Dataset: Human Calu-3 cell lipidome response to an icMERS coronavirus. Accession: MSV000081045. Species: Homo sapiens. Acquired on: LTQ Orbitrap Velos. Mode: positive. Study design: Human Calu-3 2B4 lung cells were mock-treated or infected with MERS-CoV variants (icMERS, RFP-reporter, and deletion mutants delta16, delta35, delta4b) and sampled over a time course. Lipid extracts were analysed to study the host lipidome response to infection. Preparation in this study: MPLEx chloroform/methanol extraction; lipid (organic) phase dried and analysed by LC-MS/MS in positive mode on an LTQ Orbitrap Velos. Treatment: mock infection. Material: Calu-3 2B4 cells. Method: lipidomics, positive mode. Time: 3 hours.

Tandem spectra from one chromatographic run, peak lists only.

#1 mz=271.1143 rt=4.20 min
74.061/3%, 83.038/3%, 113.057/10%, 122.965/9%, 125.014/5%, 136.965/24%
137.964/10%, 138.959/43%, 140.104/3%, 155.035/3%, 156.100/9%, 170.052/3%
170.973/5%, 181.049/19%, 182.962/11%, 195.108/3%, 196.996/100%, 199.108/4%
211.132/4%, 213.026/4%, 215.129/2%, 225.085/18%, 227.250/6%, 228.214/11%
235.064/2%, 239.146/12%, 253.078/31%, 254.183/6%

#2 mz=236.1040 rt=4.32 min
138.053/72%, 159.019/100%, 173.098/3%, 175.121/2%, 208.239/7%, 218.164/20%
219.177/25%

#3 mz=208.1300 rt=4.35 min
126.091/1%, 190.122/12%, 191.126/2%, 208.130/100%

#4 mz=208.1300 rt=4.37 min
70.087/5%, 89.942/30%, 97.943/3%, 110.956/3%, 113.106/9%, 123.026/3%
123.991/4%, 125.999/18%, 128.000/6%, 134.048/26%, 148.164/10%, 149.023/4%
150.074/24%, 151.165/5%, 152.068/8%, 162.163/16%, 163.124/9%, 166.097/14%
166.995/7%, 172.066/4%, 176.018/46%, 178.054/12%, 180.192/100%, 189.166/20%
190.046/66%, 191.224/30%

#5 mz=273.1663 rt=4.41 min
82.079/5%, 111.086/3%, 129.145/5%, 133.086/3%, 135.099/3%, 138.085/9%
140.076/3%, 141.068/5%, 146.999/11%, 156.100/6%, 159.118/3%, 161.115/4%
170.165/3%, 171.097/11%, 173.092/4%, 183.121/17%, 189.117/3%, 193.017/4%
199.204/15%, 200.112/3%, 201.223/9%, 203.092/3%, 209.202/3%, 211.223/9%
213.162/13%, 215.089/5%, 226.275/6%, 227.203/18%, 229.242/4%, 230.253/3%
237.233/9%, 241.171/6%, 243.255/3%, 245.213/17%, 255.142/100%, 256.204/71%

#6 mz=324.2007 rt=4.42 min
120.914/41%, 128.954/75%, 130.901/34%, 184.890/78%, 226.227/29%, 289.179/100%
306.204/77%, 306.248/61%, 307.189/74%

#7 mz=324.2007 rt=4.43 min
122.945/3%, 140.090/6%, 166.083/4%, 170.170/3%, 174.136/3%, 180.169/3%
183.144/8%, 193.069/21%, 207.080/7%, 209.006/2%, 218.216/2%, 224.165/3%
236.289/3%, 237.214/4%, 239.229/8%, 240.196/6%, 249.203/3%, 251.136/6%
253.159/5%, 254.180/4%, 262.772/3%, 264.182/11%, 265.177/10%, 266.147/9%
267.220/9%, 270.047/3%, 277.279/5%, 278.282/4%, 279.271/7%, 281.132/2%
288.243/10%, 289.257/19%, 293.216/4%, 305.321/10%, 306.243/100%, 307.186/73%

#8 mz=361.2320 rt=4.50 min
128.913/12%, 155.023/10%, 174.175/14%, 177.019/10%, 177.983/6%, 191.070/17%
192.190/6%, 200.155/7%, 202.128/8%, 211.154/6%, 213.123/12%, 239.206/8%
240.087/14%, 241.989/9%, 247.178/7%, 255.221/7%, 261.231/6%, 263.256/10%
271.202/6%, 276.172/9%, 279.108/12%, 279.811/6%, 287.194/12%, 296.046/8%
298.297/6%, 301.157/16%, 303.182/9%, 315.197/20%, 317.180/14%, 317.869/6%
319.240/11%, 325.211/12%, 329.203/9%, 343.156/100%, 344.264/21%, 353.096/11%

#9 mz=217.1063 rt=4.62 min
86.960/4%, 111.049/10%, 119.012/3%, 129.018/11%, 142.078/9%, 154.965/90%
157.100/10%, 157.993/3%, 159.114/5%, 161.056/8%, 173.036/100%, 175.115/8%
175.996/7%, 185.202/6%, 189.126/4%, 199.032/92%, 200.029/59%

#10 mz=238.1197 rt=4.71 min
156.092/100%, 180.037/44%, 196.099/2%, 203.222/4%, 220.144/14%, 221.125/39%

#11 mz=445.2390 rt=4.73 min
122.940/4%, 136.987/11%, 139.076/3%, 179.084/3%, 180.996/22%, 183.092/6%
195.068/71%, 197.117/8%, 198.117/3%, 235.104/3%, 237.259/3%, 239.159/17%
253.106/42%, 255.145/18%, 275.253/3%, 295.246/4%, 297.166/13%, 299.367/3%
307.298/6%, 309.196/5%, 311.196/33%, 313.198/45%, 327.301/4%, 341.069/5%
353.287/4%, 360.196/4%, 367.364/4%, 370.393/5%, 371.226/91%, 385.267/44%
387.239/7%, 413.392/4%, 427.206/13%, 429.069/100%, 436.154/3%, 437.096/7%

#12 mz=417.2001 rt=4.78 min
113.049/11%, 139.065/10%, 184.938/14%, 186.083/10%, 197.149/10%, 201.234/12%
217.167/8%, 229.057/16%, 255.108/12%, 258.160/8%, 285.175/9%, 291.163/20%
307.296/19%, 314.205/14%, 315.102/13%, 319.116/11%, 327.397/35%, 329.205/51%
332.268/32%, 334.226/10%, 334.893/8%, 343.272/38%, 355.279/8%, 357.041/31%
358.331/9%, 359.330/36%, 360.169/17%, 362.953/8%, 371.232/22%, 372.808/24%
374.405/10%, 379.172/10%, 381.335/8%, 399.175/100%, 400.176/48%, 412.041/10%

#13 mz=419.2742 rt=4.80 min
71.047/13%, 85.042/10%, 117.043/16%, 127.120/33%, 137.029/14%, 205.158/11%
225.238/18%, 271.198/16%, 274.918/67%, 276.973/11%, 287.148/17%, 293.272/37%
298.340/9%, 313.082/9%, 316.136/10%, 317.316/14%, 320.294/9%, 321.165/10%
325.003/25%, 332.305/9%, 341.314/16%, 344.188/19%, 345.290/11%, 353.263/9%
356.103/13%, 361.286/30%, 373.270/12%, 374.743/17%, 376.758/23%, 383.349/15%
384.329/26%, 387.382/18%, 388.297/10%, 401.214/100%, 402.140/55%, 411.329/23%

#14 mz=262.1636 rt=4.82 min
96.035/63%, 101.861/66%, 104.992/77%, 123.001/57%, 125.106/62%, 167.939/69%
203.104/100%, 229.053/68%

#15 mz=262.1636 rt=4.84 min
95.060/5%, 105.031/5%, 109.077/8%, 121.123/12%, 127.002/18%, 130.922/12%
138.059/10%, 147.116/3%, 149.050/5%, 157.038/6%, 159.041/13%, 161.030/6%
162.108/12%, 164.137/5%, 174.092/3%, 180.176/11%, 185.072/4%, 186.078/10%
187.128/4%, 191.203/20%, 201.093/5%, 202.190/11%, 203.183/18%, 205.088/5%
215.202/4%, 217.171/13%, 219.211/19%, 220.182/8%, 221.229/10%, 221.951/4%
227.210/70%, 230.094/13%, 230.986/3%, 234.254/38%, 244.177/89%, 245.174/100%

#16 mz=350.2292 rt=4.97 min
123.037/3%, 137.142/3%, 178.181/5%, 180.139/16%, 187.077/9%, 194.138/7%
205.150/4%, 211.167/6%, 218.107/3%, 220.127/52%, 221.197/7%, 224.188/48%
225.240/5%, 232.193/9%, 238.166/7%, 252.251/3%, 255.304/4%, 260.189/6%
261.174/8%, 264.128/6%, 265.203/16%, 265.951/3%, 268.994/3%, 278.323/7%
290.117/13%, 291.005/8%, 292.323/49%, 293.151/7%, 294.266/7%, 304.262/9%
308.202/15%, 315.311/6%, 318.187/12%, 322.386/11%, 332.325/100%, 333.242/46%

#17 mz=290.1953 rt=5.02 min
128.953/8%, 131.085/2%, 135.080/3%, 145.101/3%, 149.096/2%, 152.104/2%
161.096/6%, 163.111/4%, 169.085/3%, 170.117/6%, 175.112/5%, 189.126/3%
217.159/2%, 227.180/3%, 237.164/2%, 245.189/8%, 255.174/19%, 272.201/4%
273.129/2%, 273.184/100%

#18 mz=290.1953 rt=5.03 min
159.075/2%, 169.090/5%, 170.204/4%, 171.075/7%, 191.208/3%, 209.208/2%
218.124/2%, 227.120/3%, 237.124/5%, 245.250/4%, 255.177/15%, 272.197/17%
273.188/100%

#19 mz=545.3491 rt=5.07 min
223.115/12%, 283.193/12%, 293.118/12%, 295.065/30%, 299.318/13%, 330.262/21%
332.983/15%, 351.411/12%, 353.261/12%, 354.288/14%, 356.123/22%, 371.253/15%
372.264/14%, 407.276/13%, 411.391/12%, 413.671/34%, 425.302/19%, 427.157/14%
434.921/12%, 446.402/27%, 451.310/12%, 461.208/27%, 471.364/20%, 472.240/15%
485.275/19%, 487.168/47%, 498.384/33%, 501.016/19%, 509.428/23%, 510.344/34%
513.315/12%, 518.099/22%, 526.667/21%, 527.458/100%, 528.405/70%, 536.643/62%

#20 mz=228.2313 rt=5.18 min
155.111/4%, 169.059/5%, 170.053/5%, 175.090/17%, 182.103/7%, 192.204/3%
193.176/39%, 196.100/2%, 210.202/33%, 211.113/100%

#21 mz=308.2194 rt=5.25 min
109.065/1%, 109.101/2%, 123.080/2%, 127.076/1%, 128.953/1%, 135.081/1%
137.096/2%, 147.080/2%, 151.074/1%, 155.106/3%, 163.111/1%, 165.091/2%
172.133/5%, 174.033/1%, 175.112/1%, 179.106/1%, 185.791/1%, 189.127/1%
193.122/3%, 205.122/2%, 206.090/1%, 221.154/1%, 237.164/1%, 244.091/1%
245.190/2%, 254.069/1%, 255.175/3%, 263.201/2%, 264.028/1%, 266.990/1%
268.890/1%, 273.185/12%, 290.174/2%, 290.210/4%, 291.195/22%, 308.220/100%

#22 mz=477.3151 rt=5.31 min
121.035/8%, 211.245/17%, 227.047/7%, 229.193/10%, 251.041/14%, 267.177/7%
269.169/9%, 305.374/7%, 307.089/7%, 326.653/7%, 334.364/11%, 343.314/7%
345.363/8%, 358.095/9%, 359.272/9%, 360.281/8%, 365.287/7%, 366.233/8%
367.313/13%, 378.270/28%, 383.181/28%, 392.218/21%, 395.266/10%, 401.301/33%
403.369/10%, 415.797/22%, 417.266/14%, 417.908/10%, 419.438/18%, 433.239/16%
441.542/8%, 455.926/14%, 459.421/89%, 460.356/100%, 461.148/9%, 468.323/14%

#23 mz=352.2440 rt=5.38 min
137.901/3%, 178.220/3%, 180.036/4%, 181.219/5%, 194.184/9%, 199.932/4%
209.113/4%, 211.108/3%, 217.164/4%, 220.215/4%, 221.951/3%, 235.041/4%
236.233/6%, 238.197/3%, 240.190/4%, 253.219/4%, 264.175/12%, 267.307/3%
272.257/4%, 278.235/7%, 280.303/4%, 282.218/5%, 292.184/5%, 293.069/9%
294.264/15%, 295.351/6%, 303.922/3%, 306.136/8%, 307.355/5%, 308.331/7%
316.302/10%, 320.211/12%, 321.379/3%, 330.225/8%, 334.339/100%, 335.320/40%

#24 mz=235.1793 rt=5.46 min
107.091/2%, 111.112/2%, 113.106/6%, 119.045/3%, 123.072/3%, 128.957/2%
135.043/2%, 137.075/2%, 139.174/2%, 149.093/3%, 150.891/4%, 159.067/2%
161.182/4%, 165.140/4%, 173.037/2%, 175.082/14%, 177.088/11%, 179.116/3%
189.102/15%, 191.148/4%, 193.142/16%, 199.236/5%, 203.199/2%, 207.168/8%
217.101/100%, 218.114/8%

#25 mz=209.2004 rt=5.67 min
109.089/3%, 113.084/5%, 120.990/2%, 123.028/32%, 125.062/3%, 127.121/2%
133.103/4%, 135.152/8%, 137.122/2%, 139.023/4%, 149.035/37%, 151.058/12%
153.131/7%, 163.121/14%, 165.197/3%, 167.138/7%, 173.079/10%, 177.145/3%
191.112/100%, 192.118/3%

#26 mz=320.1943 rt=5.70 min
99.079/11%, 123.154/6%, 124.908/7%, 155.854/5%, 157.067/6%, 158.109/4%
163.157/5%, 171.128/10%, 219.136/10%, 231.769/4%, 234.234/4%, 235.045/6%
236.156/5%, 237.102/20%, 246.116/14%, 257.260/9%, 260.185/5%, 261.093/7%
262.264/5%, 263.087/17%, 264.190/17%, 266.334/5%, 267.294/5%, 272.262/6%
273.270/6%, 276.200/9%, 277.072/4%, 278.718/6%, 284.848/9%, 297.255/4%
300.181/4%, 301.328/50%, 302.298/100%, 303.181/65%, 304.085/4%, 305.740/5%

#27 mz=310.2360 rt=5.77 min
93.069/2%, 95.085/3%, 109.101/3%, 113.096/2%, 118.879/1%, 121.101/3%
125.096/2%, 128.953/7%, 131.084/1%, 135.117/3%, 151.111/2%, 153.090/2%
170.116/2%, 177.128/2%, 179.106/2%, 180.140/2%, 181.123/2%, 202.922/2%
222.142/2%, 224.880/2%, 228.901/2%, 229.195/5%, 239.180/2%, 247.206/5%
257.189/7%, 265.216/2%, 268.215/2%, 275.200/58%, 275.270/2%, 292.189/2%
292.227/8%, 293.211/44%, 293.282/2%, 310.235/100%

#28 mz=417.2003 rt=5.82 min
153.117/10%, 205.162/5%, 227.131/7%, 232.163/8%, 247.287/5%, 249.194/7%
257.186/4%, 275.219/6%, 276.889/4%, 296.298/30%, 298.202/6%, 317.141/4%
325.183/5%, 327.123/4%, 329.315/7%, 332.392/19%, 333.206/12%, 335.219/7%
341.266/4%, 343.246/7%, 345.165/5%, 351.193/4%, 357.343/20%, 358.909/24%
359.827/6%, 371.283/10%, 372.182/19%, 373.139/16%, 381.231/20%, 382.060/5%
383.320/8%, 385.309/9%, 389.226/8%, 399.305/100%, 400.304/20%, 417.203/30%

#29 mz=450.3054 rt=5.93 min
171.153/2%, 192.825/2%, 275.196/3%, 278.283/4%, 289.268/4%, 292.220/6%
310.333/2%, 323.288/4%, 356.307/2%, 362.371/2%, 363.350/3%, 374.419/7%
387.436/3%, 388.058/2%, 390.253/6%, 391.322/11%, 392.398/100%, 393.107/6%
394.139/18%, 406.410/4%, 415.325/7%, 418.307/4%, 419.663/2%, 432.234/32%
433.261/14%, 441.739/3%

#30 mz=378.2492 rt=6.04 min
128.953/3%, 276.172/2%, 277.154/6%, 286.155/3%, 292.201/40%, 332.233/9%
360.228/100%

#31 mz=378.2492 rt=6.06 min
227.135/2%, 239.216/3%, 276.231/3%, 292.184/100%, 320.192/4%, 332.261/6%
335.176/5%, 350.419/2%, 360.239/89%, 361.123/13%

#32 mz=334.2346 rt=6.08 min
196.048/3%, 224.154/4%, 249.258/2%, 250.282/6%, 251.097/9%, 252.287/2%
260.306/3%, 273.139/2%, 274.289/3%, 288.305/2%, 292.257/2%, 293.234/2%
298.286/5%, 306.277/2%, 316.223/100%, 317.284/17%

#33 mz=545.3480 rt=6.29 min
195.030/15%, 197.176/20%, 237.177/27%, 238.290/14%, 239.066/15%, 253.181/16%
295.285/52%, 297.179/19%, 318.350/19%, 353.380/21%, 373.355/18%, 405.386/19%
411.490/26%, 413.472/15%, 425.508/64%, 427.173/15%, 433.025/20%, 459.320/25%
461.020/17%, 463.035/23%, 464.189/56%, 469.992/35%, 471.376/71%, 485.324/87%
486.885/35%, 501.023/39%, 502.864/15%, 504.298/18%, 517.616/15%, 519.105/19%
526.663/27%, 527.385/100%, 528.279/34%, 529.600/21%, 536.359/16%, 537.376/31%

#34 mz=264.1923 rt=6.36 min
113.042/2%, 125.150/4%, 128.972/2%, 136.156/2%, 138.132/4%, 142.094/3%
149.160/15%, 150.096/10%, 151.024/3%, 163.031/5%, 166.118/6%, 169.976/4%
187.165/2%, 189.126/5%, 190.142/6%, 201.228/2%, 204.139/4%, 205.222/8%
206.203/6%, 207.014/6%, 208.165/2%, 211.138/2%, 214.164/3%, 218.176/10%
219.254/4%, 221.181/2%, 228.286/3%, 229.099/19%, 232.192/28%, 236.138/13%
245.289/10%, 246.168/64%, 247.169/100%

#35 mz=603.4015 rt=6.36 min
95.085/100%, 97.100/41%, 109.101/88%, 139.174/45%, 265.252/82%, 473.981/37%
508.587/42%, 532.524/34%

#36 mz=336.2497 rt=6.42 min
131.148/3%, 149.022/2%, 163.135/3%, 164.202/4%, 174.934/2%, 182.118/3%
194.186/3%, 198.140/4%, 218.132/5%, 221.198/4%, 222.249/2%, 225.150/3%
234.119/5%, 237.277/5%, 239.132/3%, 250.102/3%, 252.194/23%, 254.934/2%
258.797/4%, 262.317/7%, 276.258/8%, 277.094/5%, 278.247/3%, 279.146/3%
280.300/3%, 283.270/3%, 290.335/3%, 291.339/5%, 292.291/6%, 294.353/4%
300.178/9%, 301.271/5%, 304.324/6%, 307.960/5%, 318.276/100%, 319.307/31%

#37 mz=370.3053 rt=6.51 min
116.054/7%, 116.968/10%, 128.953/19%, 132.102/23%, 195.036/67%, 236.902/8%
239.170/8%, 250.127/7%, 286.095/16%, 287.132/9%, 334.235/100%, 340.006/17%

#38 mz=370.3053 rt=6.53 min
180.161/5%, 195.097/8%, 197.133/6%, 198.097/4%, 227.254/4%, 237.114/4%
238.193/7%, 239.169/10%, 251.275/4%, 255.311/6%, 256.189/5%, 268.955/4%
278.306/5%, 281.144/4%, 286.134/16%, 294.309/12%, 295.191/10%, 296.327/10%
307.336/4%, 310.281/14%, 311.278/7%, 312.315/17%, 313.292/12%, 324.361/11%
325.351/26%, 326.272/6%, 329.049/26%, 332.363/4%, 334.344/42%, 335.322/9%
338.177/6%, 340.741/6%, 352.326/100%, 353.291/58%, 354.177/6%, 355.201/4%

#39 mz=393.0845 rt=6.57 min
292.220/10%, 293.211/17%, 337.052/100%, 348.268/7%

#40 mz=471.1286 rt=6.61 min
195.051/23%, 208.983/10%, 234.292/11%, 235.185/11%, 255.302/12%, 263.180/12%
295.239/12%, 300.217/12%, 302.362/12%, 312.250/15%, 326.218/19%, 339.358/19%
341.285/19%, 349.214/13%, 353.214/25%, 372.213/12%, 382.243/13%, 383.247/12%
397.348/15%, 408.369/22%, 409.160/15%, 410.399/28%, 411.200/85%, 412.301/17%
413.381/40%, 415.305/12%, 425.300/20%, 426.409/51%, 427.296/12%, 428.918/18%
430.442/11%, 439.301/13%, 452.431/31%, 453.236/100%, 454.294/70%, 462.460/17%
